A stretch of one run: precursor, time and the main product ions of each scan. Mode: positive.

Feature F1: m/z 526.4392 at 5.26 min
507.4186,9999 | 508.4203,4101 | 271.1259,2340 | 523.6002,1820 | 439.3139,1733 | 509.4038,1589 | 507.3705,1242 | 524.6156,1242 | 524.4836,1213 | 510.4252,1127 | 367.7777,953 | 523.3252,924 | 137.0015,809 | 169.0237,751 | 366.1351,751 | 296.7051,722 | 253.2090,693 | 501.0233,693 | 253.0979,664 | 505.1978,664 | 85.0969,636 | 283.2634,636 | 495.3726,636 | 216.9605,607 | 456.4033,607 | 463.3509,607 | 502.2050,607 | 511.3896,607

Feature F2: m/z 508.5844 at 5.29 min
508.5820,9999 | 284.3315,825 | 273.7799,550 | 447.3488,469 | 93.0646,421 | 463.3027,405 | 187.0759,388 | 257.2885,388 | 506.4545,388 | 364.3292,372 | 493.2566,372 | 284.8046,356 | 304.8098,356 | 394.9095,356 | 435.7832,356 | 290.8586,323 | 506.0757,323 | 229.0664,307 | 412.9264,307 | 496.8400,307 | 451.3426,291 | 506.1548,291 | 100.1172,275 | 184.9524,275 | 317.9014,275 | 434.8593,275 | 462.8090,275

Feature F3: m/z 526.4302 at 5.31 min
526.4313,9999 | 507.4206,6364 | 508.4189,1987 | 510.4073,1155 | 509.4266,1140 | 523.6176,909 | 507.3236,647 | 323.1169,493 | 489.9866,493 | 524.3597,493 | 523.3361,462 | 366.8274,447 | 271.1321,431 | 512.6083,431 | 506.4804,416 | 171.9818,401 | 173.0776,385 | 369.9613,385 | 462.5604,370 | 338.8664,354 | 406.2449,354 | 489.3703,354 | 270.0929,339 | 460.8118,339 | 509.3770,339 | 516.7804,324 | 315.0807,308 | 423.3219,308

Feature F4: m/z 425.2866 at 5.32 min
425.2882,9999 | 167.0563,929 | 281.9724,372 | 168.0544,323 | 254.9660,284 | 373.3052,284 | 220.8682,274 | 235.1263,264 | 315.1221,264 | 368.2704,245 | 408.2639,235 | 179.0327,225 | 361.0743,225 | 366.2879,225 | 182.0866,215 | 275.1146,215 | 385.2401,215 | 141.1633,206 | 387.1833,206 | 237.1121,196 | 365.1151,196 | 391.1978,196 | 369.9174,186 | 390.1736,186 | 410.4371,186 | 206.1563,176 | 359.2102,176 | 423.1424,166

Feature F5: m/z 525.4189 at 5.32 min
507.4141,9999 | 509.4128,4547 | 523.6003,4126 | 508.4215,3708 | 439.3249,2482 | 523.5700,1749 | 522.5872,1154 | 331.2987,1119 | 361.3954,1119 | 510.4027,1119 | 174.9888,1049 | 170.0270,944 | 137.0053,909 | 473.2848,909 | 169.0241,874 | 267.1655,874 | 271.1324,874 | 458.4908,874 | 505.4753,874 | 321.0899,839 | 523.9017,839 | 385.3140,804 | 255.0917,769 | 511.4028,769 | 189.1302,734 | 502.1980,700 | 504.3444,700 | 283.1827,664

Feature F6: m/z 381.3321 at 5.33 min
381.3301,9999 | 315.0155,945 | 378.0085,605 | 113.0569,567 | 336.9031,567 | 325.8295,492 | 363.2140,454 | 145.0403,416 | 213.1232,397 | 247.9633,397 | 379.2414,359 | 379.2065,321 | 267.0952,302 | 327.2035,302

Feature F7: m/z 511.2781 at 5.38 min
508.5862,9999 | 509.5852,4882 | 493.2648,1714 | 494.2725,925 | 240.9517,845 | 343.0517,812 | 339.0587,721 | 494.2353,474 | 256.9814,462 | 341.0757,451 | 242.9695,395 | 254.9501,395 | 133.9678,383 | 478.8585,349 | 224.9590,338 | 274.9958,327 | 293.3081,316 | 441.4697,316 | 472.2504,316 | 508.0959,316 | 280.9745,304 | 344.0621,304 | 345.2343,304 | 379.1423,304 | 383.1667,304 | 411.1523,304 | 509.4720,304 | 242.9424,293

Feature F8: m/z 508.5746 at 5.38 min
260.9723,9999 | 256.9787,8611 | 494.2571,5834 | 347.0127,5417 | 493.2535,4863 | 119.0422,4723 | 459.9688,4169 | 506.4916,3751 | 195.0652,3611 | 224.9572,3473 | 310.0534,3473 | 327.0566,3473 | 506.4527,3473 | 192.9381,3196 | 342.0616,3196 | 176.9635,3055 | 343.0700,3055 | 139.0359,2917 | 253.0563,2917 | 263.7064,2917 | 399.2224,2917 | 427.3363,2917 | 493.8047,2917 | 167.1041,2779 | 325.0875,2640 | 254.9557,2500 | 491.1076,2500 | 228.1819,2361

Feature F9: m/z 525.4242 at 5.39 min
525.4277,9999 | 507.4174,1595 | 508.4169,1085 | 522.5974,622 | 509.4070,380 | 271.1247,269 | 523.5952,227 | 523.3661,204 | 238.0859,148 | 426.1865,139 | 491.3713,134 | 510.3823,134 | 202.8804,130 | 270.3153,130 | 439.3294,130 | 115.0347,125 | 187.0279,125 | 200.8694,125 | 510.4160,125 | 180.9224,121 | 274.1218,121 | 507.3456,121 | 379.2653,111 | 384.1635,111 | 441.3170,111 | 522.5045,111 | 191.0693,107 | 460.9995,107

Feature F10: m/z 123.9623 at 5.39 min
123.9603,9999 | 84.9375,926 | 96.0747,889

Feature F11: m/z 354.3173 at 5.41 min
331.3021,9999 | 354.3189,3740 | 313.2862,2087 | 332.3048,1681 | 147.0801,1623 | 295.2809,1333 | 209.0761,1102 | 254.1016,1102 | 350.3149,1102 | 337.3648,1044 | 333.2969,1014 | 331.2676,928 | 95.0134,898 | 150.0976,812 | 224.9813,812 | 245.2205,782 | 132.0786,754 | 169.1354,754 | 111.0575,724 | 123.1161,724 | 333.3253,724 | 218.8626,696 | 290.2617,696 | 117.0695,666 | 317.9929,666 | 148.1093,638 | 279.9959,638 | 352.1994,609

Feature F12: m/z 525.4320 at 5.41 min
525.4267,9999 | 507.4141,2184 | 508.4166,1645 | 522.5966,902 | 523.6078,690 | 509.4132,440 | 509.3626,424 | 507.7756,364 | 271.1283,288 | 482.0739,243 | 378.9330,212 | 505.2635,205 | 185.1131,189 | 393.8301,189 | 138.0039,182 | 272.1441,182 | 228.1487,174 | 331.3002,174 | 351.9345,174 | 360.8024,174 | 137.0081,167 | 159.1140,167 | 267.2683,167 | 522.3141,159 | 206.9922,152 | 217.1085,152 | 273.1277,152 | 280.1057,152

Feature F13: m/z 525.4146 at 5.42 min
507.4179,9999 | 522.6027,3952 | 271.1283,3448 | 523.6017,2853 | 508.4220,2665 | 510.3986,2603 | 509.3904,2384 | 273.0556,1192 | 509.3475,1129 | 273.1339,1004 | 479.9617,784 | 481.1989,784 | 337.1029,753 | 280.1268,721 | 91.0536,658 | 153.0046,658 | 448.2072,658 | 523.3572,658 | 286.1621,596 | 156.0124,564 | 226.2390,564 | 240.8456,564 | 310.8816,564 | 433.8876,564 | 483.3816,564 | 504.9839,564 | 523.4877,564 | 277.2839,502

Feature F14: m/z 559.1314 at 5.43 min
559.1330,9999 | 373.1008,844 | 357.0706,538 | 372.1017,475 | 301.0595,331 | 556.4559,331 | 375.0779,313 | 557.4055,288 | 557.3736,281 | 283.0300,256 | 224.0687,238 | 227.0370,238 | 449.3001,206 | 556.5316,206 | 225.0641,200 | 415.7547,188 | 448.9196,181 | 371.1219,175 | 426.3768,169 | 546.5852,169 | 197.0800,163 | 225.0313,163 | 360.0350,163 | 557.5382,163 | 207.0338,150 | 362.0246,150 | 431.1952,150 | 431.3456,150

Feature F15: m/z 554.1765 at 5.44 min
355.0714,9999 | 223.0626,8534 | 371.1013,7416 | 372.1062,5288 | 356.0689,4731 | 299.0662,3532 | 225.0404,3430 | 373.0940,2995 | 297.0787,2871 | 285.0093,2252 | 550.6265,2086 | 357.0697,2004 | 551.6448,1736 | 286.0153,1632 | 300.0619,1611 | 224.0607,1467 | 552.6382,1280 | 207.0266,1240 | 281.0480,1219 | 268.9816,992 | 307.2444,868 | 267.0027,847 | 164.9255,806 | 551.3683,744 | 526.3848,682 | 287.0093,661 | 446.1138,661 | 338.1045,640

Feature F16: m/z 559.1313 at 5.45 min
559.1295,9999 | 373.1000,399 | 225.0657,296 | 372.0999,281 | 374.0991,265 | 226.0635,234 | 371.1013,196 | 223.0617,190 | 287.0045,159 | 301.0569,156 | 298.0778,128 | 357.0615,128 | 356.0717,118 | 111.0354,109 | 285.0031,109 | 445.1284,103 | 556.5802,103 | 355.0695,97 | 358.0662,97 | 290.0092,90 | 319.0925,90 | 469.7205,87 | 224.0484,84 | 199.1400,81 | 557.4632,78 | 395.2480,75 | 397.1946,75 | 419.1961,75

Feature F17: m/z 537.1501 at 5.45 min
355.0695,9999 | 371.1004,8314 | 299.0651,4738 | 285.0129,4350 | 223.0602,3538 | 357.0682,3506 | 372.0968,3344 | 373.0979,2500 | 266.9980,1623 | 225.0505,1526 | 300.0612,1526 | 356.0685,1428 | 286.0096,1331 | 535.4883,1331 | 281.0496,1298 | 374.0979,1298 | 198.9762,1266 | 250.9820,1266 | 297.0849,1234 | 375.0850,1234 | 268.9800,1168 | 306.0831,1168 | 370.3576,941 | 166.0581,909 | 356.1004,876 | 315.1945,844 | 513.5740,844 | 465.1473,811

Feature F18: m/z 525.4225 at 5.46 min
525.4268,9999 | 507.4154,1721 | 508.4176,835 | 522.5999,685 | 271.1316,572 | 509.4059,427 | 510.4053,333 | 237.1562,270 | 439.3243,270 | 461.3272,245 | 523.6259,226 | 481.7849,207 | 491.4297,207 | 283.2105,195 | 268.9779,182 | 523.4118,182 | 252.9851,176 | 440.3120,176 | 466.4012,170 | 493.1243,157 | 266.1233,151 | 127.1455,144 | 257.0735,144 | 522.3950,144 | 284.3301,138 | 377.2115,138 | 464.4407,138 | 213.1011,132

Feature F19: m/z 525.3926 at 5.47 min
507.4164,9999 | 522.5983,5600 | 508.4270,4149 | 523.5984,2874 | 271.1282,1749 | 509.3995,1025 | 183.0670,800 | 512.3007,750 | 280.2222,675 | 199.1302,650 | 509.4394,650 | 323.1668,625 | 391.3204,625 | 289.0417,600 | 138.0039,575 | 185.9361,575 | 231.7579,575 | 329.9283,575 | 361.2690,575 | 401.1866,575 | 253.1198,550 | 205.1033,525 | 269.2672,525 | 303.0839,525 | 511.3767,525 | 522.2878,525 | 522.4384,525 | 125.1287,500

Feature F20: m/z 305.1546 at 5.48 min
305.1568,9999 | 211.8622,984 | 200.9095,941 | 149.1284,591 | 209.8764,525 | 235.1360,481 | 303.1507,460 | 303.3157,460

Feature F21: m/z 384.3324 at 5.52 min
384.3267,9999 | 382.3293,3056 | 338.3412,2798 | 382.3947,912 | 324.3299,734 | 339.3510,595 | 321.3226,555 | 199.1706,476 | 204.0038,476 | 144.9289,456 | 209.0190,436 | 317.8991,436 | 153.1301,417 | 142.1231,397 | 340.3433,357 | 359.8757,357

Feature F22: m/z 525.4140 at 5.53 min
507.4180,9999 | 508.4229,3671 | 522.6012,2656 | 271.1284,1811 | 523.3621,1546 | 523.5916,1401 | 152.9996,1377 | 509.3651,1135 | 509.4061,1135 | 171.0398,918 | 465.3158,869 | 439.3311,797 | 341.2849,701 | 172.0133,676 | 522.2546,676 | 510.4052,652 | 163.1467,628 | 488.0669,628 | 506.4714,628 | 165.1607,603 | 283.2112,603 | 313.2865,603 | 443.2973,603 | 197.0771,580 | 244.0152,580 | 349.0764,580 | 483.0167,580 | 121.0090,555

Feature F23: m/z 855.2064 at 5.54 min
855.2081,9999 | 357.0772,1211 | 851.4922,1089 | 429.0881,1041 | 851.6036,1017 | 853.4464,944 | 852.2440,896 | 356.0749,847 | 223.0664,823 | 373.0947,799 | 374.1038,726 | 852.3194,726 | 504.1094,702 | 574.1818,678 | 853.2706,678 | 835.5986,654 | 283.0323,629 | 225.0711,581 | 266.9995,581 | 312.1934,581 | 447.1496,581 | 530.8085,557 | 434.8058,533 | 808.4808,533 | 853.5757,533 | 456.8660,508 | 549.3433,508 | 593.5676,508

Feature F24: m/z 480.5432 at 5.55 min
480.5495,9999 | 90.9730,349 | 276.8991,349 | 477.3777,349 | 155.1187,315 | 405.1153,304 | 462.3188,304 | 125.0577,270 | 465.3543,259 | 478.2325,247 | 364.0020,236 | 223.0929,225 | 256.2975,225 | 445.8057,225 | 462.1192,225 | 148.9726,214 | 173.0098,214 | 352.1900,214 | 432.8231,214 | 219.9346,202 | 269.0570,202 | 285.9356,202 | 478.5449,180

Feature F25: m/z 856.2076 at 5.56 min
856.2174,9999 | 477.7443,1098 | 446.1344,1039 | 470.7004,950 | 355.0652,920 | 794.9225,890 | 836.2720,890 | 621.4404,801 | 792.4825,771 | 633.7302,742 | 226.0345,712 | 735.2118,712 | 852.2416,712 | 419.2353,682 | 433.0799,682 | 820.2052,682 | 373.1146,653 | 448.1244,653 | 529.2581,653 | 233.0820,623 | 286.9365,623 | 498.3768,623 | 850.8569,623 | 300.1167,594 | 429.0945,594 | 515.0571,594 | 627.3580,594 | 852.6431,594

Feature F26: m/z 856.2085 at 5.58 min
856.2119,9999 | 355.0759,3196 | 161.1092,1690 | 283.0582,1690 | 336.2253,1415 | 417.3287,1415 | 822.5466,1370 | 130.0470,1278 | 359.0301,1278 | 339.0288,1233 | 823.0109,1233 | 182.0774,1187 | 346.9648,1187 | 203.0098,1096 | 820.5643,1096 | 799.2501,1050 | 558.3184,1004 | 491.3753,959 | 285.0694,913 | 287.0121,913 | 279.1473,867 | 351.9770,867 | 360.0213,867 | 385.2484,867 | 503.6888,867 | 561.4362,867 | 598.9501,867 | 627.0151,867

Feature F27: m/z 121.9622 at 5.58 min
121.9628,9999 | 103.9489,384

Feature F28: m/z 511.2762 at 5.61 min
508.5838,9999 | 509.5863,4453 | 411.1487,784 | 256.9751,712 | 340.0613,712 | 493.2584,626 | 495.2649,626 | 240.9461,489 | 494.2660,475 | 254.9613,424 | 327.0539,417 | 342.0742,410 | 260.9792,403 | 242.9543,396 | 341.0642,388 | 258.9562,302 | 321.0489,302 | 339.0615,295 | 260.9493,281 | 224.9493,259 | 181.1270,252 | 241.9406,252 | 127.0708,245 | 412.1492,245 | 413.1523,245 | 509.3673,245 | 276.9681,237 | 178.9008,223

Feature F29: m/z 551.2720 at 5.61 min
551.2702,9999 | 549.3126,1648 | 386.2514,1136 | 548.5169,1108 | 549.5256,1080 | 495.3835,937 | 252.9822,852 | 503.3062,852 | 285.1846,824 | 309.2783,824 | 324.3013,824 | 341.3102,795 | 386.3396,795 | 157.1004,767 | 317.9073,738 | 445.1849,738 | 340.1496,710 | 235.1425,654 | 258.9510,654 | 321.1927,654 | 326.1495,654 | 451.1810,654 | 525.6790,654 | 536.5483,654 | 188.0926,625 | 505.4540,625 | 534.4035,625 | 298.3566,597

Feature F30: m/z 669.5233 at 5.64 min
669.5243,9999 | 339.2330,2505 | 507.4203,2093 | 667.5212,1076 | 667.5620,1076 | 643.5946,783 | 194.9949,743 | 667.6673,743 | 508.3866,704 | 567.3834,704 | 202.1255,685 | 411.3083,665 | 513.0418,607 | 399.1992,587 | 638.4817,568 | 450.2771,548 | 589.7454,548 | 601.4950,548 | 178.9983,528 | 284.2707,528 | 649.5977,528 | 539.4456,509 | 245.0270,489 | 430.1008,489 | 652.5158,489 | 300.0505,470 | 386.3047,470 | 429.0807,470

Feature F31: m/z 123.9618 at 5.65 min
123.9612,9999 | 82.0609,779 | 116.9625,644

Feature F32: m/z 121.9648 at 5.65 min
121.9635,9999 | 105.0307,560

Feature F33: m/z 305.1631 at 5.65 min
303.1468,9999 | 251.1240,8714 | 135.1175,7951 | 239.0854,6923 | 139.0544,5899 | 80.9425,5128 | 218.8723,5128 | 173.0800,4871 | 233.0743,4871 | 302.2593,4871 | 209.8822,4614 | 116.0663,4104 | 158.9617,4104

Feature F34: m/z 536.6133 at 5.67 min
536.6132,9999 | 497.2753,1232 | 534.5984,788 | 419.2377,763 | 197.0099,603 | 475.3123,603 | 282.2751,493 | 451.3192,456 | 420.2386,443 | 83.0812,431 | 354.1527,431 | 363.1636,419 | 173.0848,406 | 533.5029,394 | 534.3974,394 | 281.1098,382 | 277.1828,370 | 485.8333,370 | 157.9754,345 | 321.2364,345 | 409.1888,345 | 207.9569,320 | 471.9849,320 | 476.3030,320 | 489.8372,308 | 193.9765,296 | 283.1086,296 | 358.0805,283

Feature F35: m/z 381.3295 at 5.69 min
381.3290,9999 | 364.3251,844 | 363.3174,465 | 117.9585,422 | 123.0369,400 | 80.9441,314 | 309.0320,271 | 221.1165,260 | 248.1264,249 | 273.1276,249 | 359.3501,249 | 279.0727,227 | 358.8895,217 | 379.2686,217 | 351.1279,206 | 180.1691,195 | 207.0985,195 | 332.3435,195 | 107.0725,184 | 357.1881,184 | 379.2144,184 | 171.0558,173 | 364.9783,173 | 365.2975,173

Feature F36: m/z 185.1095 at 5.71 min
185.1113,9999 | 133.9717,2074 | 161.9702,1083 | 114.9589,959 | 158.0918,959 | 153.9572,650 | 162.9715,650 | 132.9650,588 | 163.9599,557

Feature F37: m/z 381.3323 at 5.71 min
381.3308,9999 | 363.3203,564 | 379.1964,492 | 165.0583,390 | 345.2787,390 | 365.2979,369 | 191.0613,308 | 123.0386,277 | 254.1066,256 | 360.9624,246 | 142.1231,236 | 379.3257,236 | 305.1221,226 | 340.8664,226 | 156.0580,215 | 190.8951,215 | 345.3394,215 | 359.8169,215 | 163.0658,205 | 298.3405,205 | 111.0349,185 | 303.1584,185 | 377.8975,185 | 153.0493,174 | 255.0873,174 | 300.1175,174 | 307.9174,174 | 379.4354,164

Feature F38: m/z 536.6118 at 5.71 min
536.6126,9999 | 363.1765,721 | 489.8028,687 | 307.1151,572 | 475.2929,515 | 471.8129,389 | 499.0537,377 | 197.0168,366 | 277.1433,366 | 518.3915,355 | 136.0456,332 | 109.0974,320 | 527.2214,320 | 534.4288,320 | 197.9837,309 | 251.0667,298 | 297.1005,298 | 285.8191,286 | 359.2946,286 | 409.0593,286 | 419.2498,263 | 533.5382,263 | 429.1201,252 | 533.5020,252 | 534.5573,252 | 329.9928,240 | 393.8161,240 | 475.3804,240

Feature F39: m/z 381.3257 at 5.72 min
381.3308,9999 | 193.2282,323 | 368.2834,274 | 357.9947,249 | 379.2478,249 | 310.8013,232 | 261.8090,224 | 197.1140,216 | 363.3176,216 | 379.1705,207 | 129.0443,199 | 303.2982,199 | 364.3089,199 | 365.1825,199 | 167.1040,191 | 377.2798,182 | 233.1514,174 | 363.0144,174 | 135.1096,166 | 193.1849,166 | 331.9529,166 | 364.2722,166 | 365.2776,166 | 254.9110,141 | 377.9227,141 | 148.0220,133

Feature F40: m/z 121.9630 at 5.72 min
121.9615,9999 | 99.9419,612

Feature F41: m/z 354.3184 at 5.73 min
331.2998,9999 | 354.3175,5878 | 313.2930,3462 | 349.3172,2445 | 332.3002,2197 | 95.0135,1456 | 99.0591,1291 | 153.0884,1153 | 167.1757,1016 | 117.0696,934 | 304.2781,879 | 100.0593,851 | 189.1570,851 | 334.8901,851 | 111.1189,824 | 125.0597,824 | 153.0306,769 | 129.0712,714 | 186.1763,659 | 205.1936,632 | 235.1517,632 | 97.0445,604 | 324.3213,604 | 333.3013,604 | 159.1112,577 | 269.0810,577 | 335.1940,577 | 338.3473,577

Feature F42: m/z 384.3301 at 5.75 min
384.3304,9999 | 382.3308,1521 | 338.3417,806 | 382.3994,367 | 382.4401,219 | 362.8456,161 | 100.0724,155 | 226.1392,155 | 368.3909,155 | 129.9949,148 | 211.2366,148 | 367.3358,148 | 295.2734,142 | 167.1405,135 | 324.3259,135 | 381.3175,135 | 183.9701,129 | 339.2472,129 | 339.3444,116 | 364.3229,116 | 367.0128,116 | 368.3314,116 | 233.9002,110 | 340.1455,110 | 268.2605,103 | 340.3982,103 | 368.2416,103

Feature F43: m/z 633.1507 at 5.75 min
633.1478,9999 | 225.0562,800 | 357.0640,781 | 373.1050,741 | 631.4826,563 | 372.0952,524 | 355.0774,484 | 198.2133,356 | 630.5623,356 | 631.3338,356 | 223.0564,346 | 372.9243,346 | 446.1311,336 | 631.4220,336 | 233.1238,326 | 571.5037,326 | 630.4559,316 | 302.2631,306 | 631.5542,296 | 629.5017,277 | 254.9010,257 | 629.4426,257 | 341.0354,247 | 618.5847,247 | 263.2366,237 | 271.1135,237 | 300.0583,237 | 371.0975,237

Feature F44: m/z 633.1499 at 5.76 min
633.1505,9999 | 357.0710,586 | 373.0991,557 | 371.1011,472 | 372.1048,468 | 299.0570,431 | 355.0711,431 | 225.0604,417 | 223.0605,361 | 285.0119,321 | 356.0680,276 | 631.4232,276 | 358.0729,262 | 447.1228,258 | 301.0724,236 | 374.0978,232 | 297.0820,203 | 224.0610,195 | 630.4564,195 | 631.5277,181 | 629.4427,162 | 309.0876,159 | 309.2810,159 | 361.0473,136 | 359.0594,125 | 430.0836,122 | 426.6805,118 | 445.1292,118

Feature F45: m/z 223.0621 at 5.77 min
200.9722,9999 | 156.9782,3464 | 169.9460,2849 | 207.0309,2624 | 207.0564,2402 | 153.9594,2235 | 175.9641,1787 | 130.9443,1676 | 182.9633,1620 | 159.9415,1396 | 219.8680,1340 | 120.9550,1285 | 133.0967,1229 | 170.9579,1173 | 180.0748,1173 | 137.9601,1006 | 210.0125,1006 | 192.1472,950 | 209.0045,950

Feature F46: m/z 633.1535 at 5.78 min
633.1489,9999 | 357.0734,1402 | 631.5839,768 | 356.0677,604 | 431.0977,573 | 297.0888,532 | 631.5374,491 | 447.1161,430 | 630.4295,430 | 374.0919,420 | 279.8716,410 | 137.0564,399 | 373.0989,368 | 624.1746,348 | 630.4774,348 | 629.4290,327 | 631.4403,317 | 631.2026,307 | 631.4850,307 | 80.9321,297 | 234.1959,297 | 401.8236,297 | 227.0415,287 | 288.1151,287 | 629.5546,287 | 393.1620,276 | 600.4373,276 | 319.2653,266

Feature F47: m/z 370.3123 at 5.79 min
370.3137,9999 | 368.3391,1631 | 368.4221,699 | 355.0709,590 | 93.0289,435 | 332.3268,419 | 285.2174,373 | 329.2397,373 | 368.1978,373 | 161.9564,357 | 281.1361,341 | 283.0914,341 | 290.2486,326 | 299.0687,326 | 223.0726,310 | 242.1636,295 | 305.9101,295 | 216.9869,280 | 222.0841,280 | 265.1679,248

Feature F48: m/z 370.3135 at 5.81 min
370.3153,9999 | 368.3315,2018 | 368.4270,1086 | 368.3852,1022 | 331.3027,388 | 336.3231,375 | 368.1955,375 | 95.0872,362 | 299.0648,349 | 295.1425,323 | 333.1616,323 | 340.2799,323 | 241.0677,310 | 355.0648,298 | 171.9880,285 | 197.0504,285 | 198.9901,285 | 355.1449,285 | 368.1516,285 | 325.3329,272 | 367.3286,272 | 209.0735,246 | 303.0143,246 | 125.0941,233 | 330.3170,233 | 327.1891,220 | 287.1778,207 | 352.2248,207

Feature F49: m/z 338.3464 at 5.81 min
338.3427,9999 | 336.1177,5882 | 98.0595,2483 | 212.2107,2483 | 170.0573,2091 | 155.1053,1962 | 170.2020,1962 | 123.1126,1896 | 139.9815,1831 | 139.1355,1765 | 189.0044,1765 | 171.0916,1699 | 110.1004,1503 | 198.1849,1503 | 293.8978,1503 | 321.3141,1503 | 296.1648,1438 | 240.2310,1373 | 282.2788,1373 | 121.0930,1307 | 139.0940,1307 | 151.0702,1307 | 223.0941,1307 | 155.1452,1242 | 190.1591,1242 | 218.8594,1242 | 322.3060,1242 | 167.1785,1177

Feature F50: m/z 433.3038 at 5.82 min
433.2990,9999 | 229.0006,3908 | 281.1152,1363 | 179.0583,1061 | 196.9931,1000 | 229.9874,1000 | 143.1027,879 | 431.2638,879 | 267.0810,848 | 198.0094,788 | 206.8766,788 | 430.3359,757 | 210.9539,727 | 386.3260,727 | 89.0583,697 | 269.0990,697 | 302.0984,697 | 319.1826,697 | 389.4059,697 | 180.0004,666 | 212.9964,666 | 267.0126,666 | 425.2545,666 | 214.0082,637 | 214.9865,637 | 321.1577,637 | 377.1746,637 | 428.2972,637

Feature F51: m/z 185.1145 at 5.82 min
185.1133,9999 | 161.9685,2380 | 143.9572,1418 | 160.9871,687 | 172.9679,595 | 116.9492,526 | 143.0767,526 | 150.0121,526 | 127.9868,481 | 160.9662,458 | 107.0846,435 | 117.9728,412 | 139.9818,412 | 146.9624,412 | 116.9680,389 | 140.9926,389 | 118.9614,366 | 163.9643,366

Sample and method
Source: Homo sapiens
MS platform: maXis
Run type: standard
Project: DrugMetabolism
Keywords: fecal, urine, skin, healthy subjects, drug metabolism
